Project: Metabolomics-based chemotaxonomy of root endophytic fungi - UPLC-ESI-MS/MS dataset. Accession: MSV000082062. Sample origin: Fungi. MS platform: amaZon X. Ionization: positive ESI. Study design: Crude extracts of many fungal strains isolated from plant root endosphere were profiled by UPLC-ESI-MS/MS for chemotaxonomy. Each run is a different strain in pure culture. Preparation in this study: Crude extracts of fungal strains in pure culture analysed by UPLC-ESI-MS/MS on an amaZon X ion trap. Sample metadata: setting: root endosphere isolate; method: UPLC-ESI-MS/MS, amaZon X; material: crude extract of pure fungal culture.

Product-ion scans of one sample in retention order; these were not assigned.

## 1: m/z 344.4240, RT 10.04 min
102.100  526
102.989  26
120.087  1000
121.007  52
163.008  49
186.190  41
213.128  20
217.022  29
240.249  30
278.898  35
298.299  50
300.291  900
301.313  165
326.115  26

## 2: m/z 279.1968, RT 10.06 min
107.071  215
109.115  192
121.095  321
123.107  266
133.060  171
135.108  613
137.088  349
145.054  193
147.091  167
149.088  799
161.132  302
163.137  634
173.143  224
177.129  332
179.111  232
181.079  165
185.060  206
187.132  203
191.129  162
203.101  209
219.137  878
221.142  271
222.110  393
237.181  162
241.164  342
243.148  410
259.146  1000
261.155  564

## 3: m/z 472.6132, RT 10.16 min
180.143  20
198.107  265
199.143  67
200.177  20
216.120  1000
217.150  88
282.264  44
300.160  54
300.361  36
437.193  24
454.368  459
455.342  133

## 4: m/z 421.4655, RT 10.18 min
146.957  363
147.928  35
202.961  95
220.961  88
247.141  24
321.093  1000
322.119  107
402.223  42

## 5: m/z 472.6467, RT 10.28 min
198.104  121
216.125  1000
217.088  217
282.274  99
300.271  99
301.206  35
313.169  71
318.268  58
331.304  46
343.005  49
373.360  39
398.229  37
403.110  37
407.215  49
415.250  61
419.319  44
425.130  37
427.322  67
435.248  37
436.236  162
437.347  60
438.301  60
441.284  41
453.206  216
454.287  531
455.266  526
456.224  246
461.785  42

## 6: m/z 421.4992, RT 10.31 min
146.951  358
161.045  47
202.956  82
221.007  97
231.136  84
248.126  51
257.191  62
259.147  65
295.151  83
302.273  45
304.165  48
309.137  82
310.193  58
321.060  1000
322.023  200
325.310  47
336.145  45
348.028  48
363.065  46
376.260  97
384.183  96
385.345  79
391.137  51
399.343  47
402.336  256
403.212  238
404.122  90
416.788  46

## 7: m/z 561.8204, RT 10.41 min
185.209  98
269.128  120
305.310  129
307.141  111
319.297  109
373.343  117
387.275  186
395.350  124
399.325  180
401.392  106
405.417  119
413.277  203
417.424  244
419.429  278
420.347  92
421.315  134
431.330  249
433.415  347
435.276  121
445.393  292
446.488  150
449.223  225
450.311  90
464.241  94
525.466  888
526.488  231
543.465  1000
544.398  386

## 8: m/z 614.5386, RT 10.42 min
230.020  36
264.022  46
301.949  55
332.137  38
332.955  40
333.148  59
334.074  1000
335.175  217
336.022  40
337.086  58
342.147  39
388.118  41
404.241  40
456.291  95
470.187  44
472.249  50
481.269  40
486.163  58
497.303  49
500.129  38
501.271  143
515.204  101
557.312  39
594.270  62
595.358  84
596.294  72
597.362  78
598.275  41

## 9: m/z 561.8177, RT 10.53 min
265.056  145
279.149  118
313.143  119
372.118  105
391.207  195
431.138  107
433.213  187
435.223  213
437.387  100
443.263  97
449.253  99
475.310  157
482.053  95
507.366  146
516.279  110
517.288  191
524.145  120
525.401  409
541.321  125
542.298  563
542.907  117
543.335  1000
544.242  573
544.435  186
544.797  183
545.275  503
551.650  101
552.779  174

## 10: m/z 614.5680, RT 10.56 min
293.205  125
301.053  129
334.128  353
335.179  438
336.094  143
340.199  133
358.184  232
409.270  149
415.186  160
428.331  137
444.264  163
455.259  125
501.111  181
511.199  122
527.190  127
541.233  190
566.894  121
568.920  203
579.154  132
579.392  274
580.347  213
586.239  200
595.290  808
596.369  737
597.355  1000
597.795  196
598.298  549
604.826  139

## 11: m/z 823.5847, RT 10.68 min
369.184  152
423.172  433
424.178  76
441.156  67
477.196  294
478.242  57
495.250  82
551.162  80
569.182  469
570.243  50
606.323  54
623.227  1000
624.244  302
625.154  65
641.198  94
677.285  445
678.264  133
695.283  228
696.271  88
697.303  35
751.281  478
752.273  142
753.292  94
769.253  624
770.290  274
771.246  43
803.252  57
804.436  54

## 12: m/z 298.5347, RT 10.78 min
108.959  43
163.144  47
175.115  29
178.989  69
181.053  26
183.095  172
184.196  69
201.094  54
209.103  33
243.192  40
261.171  98
263.198  49
268.084  36
270.336  47
276.741  33
277.991  38
279.159  1000
280.224  109
281.139  32

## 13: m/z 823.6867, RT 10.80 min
423.223  632
477.167  347
493.233  216
569.187  784
570.225  251
605.083  203
623.264  764
624.212  253
625.199  216
641.335  209
677.280  674
695.265  540
701.482  1000
703.430  314
719.371  236
736.541  518
737.468  261
751.321  431
752.268  216
769.298  821
770.293  328
789.418  215
803.456  967
804.247  319
804.499  643
805.439  734
806.472  738
821.458  226

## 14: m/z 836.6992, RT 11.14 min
467.250  83
478.300  33
507.205  36
508.290  40
630.343  53
646.334  31
647.472  32
648.398  1000
649.411  398
662.436  37
664.293  32
716.549  37
761.536  29
771.390  31
773.958  31
774.438  35
789.898  35
791.387  29
799.471  29
800.164  29
802.454  65
803.444  35
805.544  43
816.461  416
817.470  333
818.490  734
819.487  321
834.504  44

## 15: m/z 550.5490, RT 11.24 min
154.130  22
171.074  32
236.043  1000
237.047  101
238.062  88
248.156  31
266.209  24
272.042  29
294.104  125
448.380  74
449.186  22
504.267  30
532.295  60
534.389  22

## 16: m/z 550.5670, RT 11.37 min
171.032  90
180.057  83
236.057  1000
237.022  100
238.060  64
239.038  70
293.172  64
295.042  107
335.169  129
343.265  149
379.141  75
393.194  141
425.282  83
445.263  107
462.183  68
463.201  109
504.264  100
505.225  144
531.139  211
531.346  123
532.289  253
533.234  378
534.055  63
534.263  86
534.525  69
539.536  89
540.304  62
543.523  68

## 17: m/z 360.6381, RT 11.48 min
268.285  1000
269.288  149
279.178  23
341.225  77
343.273  34

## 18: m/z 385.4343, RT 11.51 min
118.928  142
168.960  198
172.119  156
195.034  238
210.803  161
216.986  158
227.042  141
246.053  129
279.992  145
285.150  177
301.803  159
310.291  437
324.363  1000
328.385  224
333.397  190
338.081  265
340.336  266
351.084  233
361.018  139
366.098  671
366.337  505
367.287  260
368.252  162
369.241  302
370.716  130
376.710  148
382.366  152
383.267  153

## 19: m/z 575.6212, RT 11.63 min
281.032  148
310.117  160
319.101  167
337.193  216
353.116  229
356.085  162
377.097  163
393.130  742
394.133  334
427.776  188
429.232  155
434.150  153
435.089  167
455.283  1000
456.283  243
462.249  156
464.055  177
526.335  171
530.167  211
538.322  294
541.303  153
547.397  215
556.296  351
557.398  266
559.205  270
559.403  176
565.177  167
565.683  160

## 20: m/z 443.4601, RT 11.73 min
253.131  100
261.064  409
262.091  83
283.179  100
285.121  93
301.182  208
310.079  77
311.323  1000
312.280  354
325.252  191
337.366  78
353.228  111
369.155  71
379.228  71
386.205  78
391.226  76
396.283  100
397.244  181
399.234  88
400.342  96
407.266  180
409.270  711
423.302  249
424.333  229
425.303  842
426.169  172
426.442  74
427.259  295

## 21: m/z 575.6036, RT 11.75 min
282.961  141
375.305  160
389.174  154
393.228  453
394.202  181
405.187  246
411.331  266
412.302  587
413.343  208
446.254  157
447.182  156
455.268  803
495.265  233
503.366  161
515.426  176
529.154  161
531.324  185
532.183  141
539.298  165
541.249  134
555.373  291
556.284  1000
556.764  246
557.286  865
557.454  143
558.298  285
559.230  151
566.748  185

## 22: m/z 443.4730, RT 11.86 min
231.154  37
255.184  41
283.080  45
299.129  63
301.204  76
311.294  135
313.229  54
315.193  245
316.208  44
343.070  59
361.055  49
371.284  46
379.271  51
381.288  46
383.266  61
385.153  48
399.204  47
400.039  45
407.199  122
408.294  38
409.226  63
420.066  61
421.723  53
423.243  77
424.309  186
425.247  1000
426.257  276
427.276  67

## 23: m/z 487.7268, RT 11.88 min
172.995  101
195.091  277
210.974  160
248.242  93
297.261  148
303.160  169
305.154  216
312.203  137
317.134  1000
333.102  153
335.159  451
407.342  104
415.282  90
426.226  211
427.375  215
441.139  116
443.206  158
450.253  121
452.331  121
453.139  92
455.209  117
455.775  90
459.317  98
460.236  166
468.276  211
469.343  605
470.220  240
471.207  515

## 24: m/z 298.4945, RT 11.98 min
133.144  39
149.085  40
154.993  54
156.084  106
165.053  31
181.084  69
190.960  48
193.123  65
199.206  59
204.991  35
211.147  84
219.178  45
221.178  31
231.241  49
243.178  40
252.097  95
254.021  43
261.066  85
263.210  29
268.274  64
269.053  30
278.176  128
279.215  1000
280.276  124
285.053  57

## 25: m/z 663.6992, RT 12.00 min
315.189  80
333.200  190
335.195  763
336.217  317
337.238  580
348.099  75
349.191  127
351.166  1000
352.196  136
367.107  95
382.279  74
449.228  105
491.232  83
496.342  80
543.398  549
544.309  193
549.262  234
551.210  173
552.333  70
607.293  173
608.328  97
622.108  77
625.365  73
643.372  307
644.371  505
645.306  870
646.362  311
647.373  595

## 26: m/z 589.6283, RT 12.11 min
259.114  119
261.004  93
293.152  189
294.125  160
295.188  200
333.192  345
391.229  562
407.400  74
417.306  94
425.371  79
435.370  74
476.025  80
477.288  77
515.203  105
529.240  98
535.312  128
544.286  80
545.355  271
552.402  118
553.253  178
553.460  136
569.210  141
570.352  384
571.348  1000
572.353  256
572.963  87
573.350  115
581.260  134

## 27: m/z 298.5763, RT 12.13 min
123.097  51
135.139  46
169.053  53
187.053  60
205.178  43
218.842  47
224.022  115
227.202  44
233.097  41
237.022  61
241.099  150
245.085  50
251.209  52
254.116  56
257.210  97
261.115  180
277.053  72
278.153  231
279.144  1000
280.255  93
284.022  47
287.053  46
296.053  53
296.773  76

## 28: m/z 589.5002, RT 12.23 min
276.879  87
277.150  216
278.203  127
293.237  260
295.230  190
309.137  232
335.050  114
359.178  84
393.173  550
401.270  181
402.208  93
413.427  97
417.309  122
419.249  112
433.292  124
501.233  92
533.272  88
535.322  198
543.257  148
546.117  91
552.247  131
552.590  99
553.309  364
554.359  190
570.397  589
571.373  1000
572.393  479
573.436  134

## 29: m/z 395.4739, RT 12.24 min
185.098  84
197.077  62
213.155  45
227.113  56
237.269  57
241.057  51
241.223  44
251.102  277
252.105  75
253.219  90
254.169  50
265.112  44
269.153  317
270.191  83
271.143  184
283.263  48
293.196  247
294.213  83
297.207  91
299.224  51
307.234  202
311.213  1000
325.175  114
335.265  89
337.203  82
376.262  85
377.287  995
378.248  197

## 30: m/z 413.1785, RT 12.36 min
185.030  107
189.060  110
205.090  64
215.076  63
217.089  156
257.034  71
269.160  179
272.983  122
273.257  61
284.123  59
287.182  79
303.315  60
310.151  71
313.147  60
321.234  58
327.238  96
367.136  151
371.181  114
375.253  188
381.366  84
383.297  182
384.314  54
393.265  1000
394.170  201
394.337  98
395.304  557
396.091  101
409.046  77
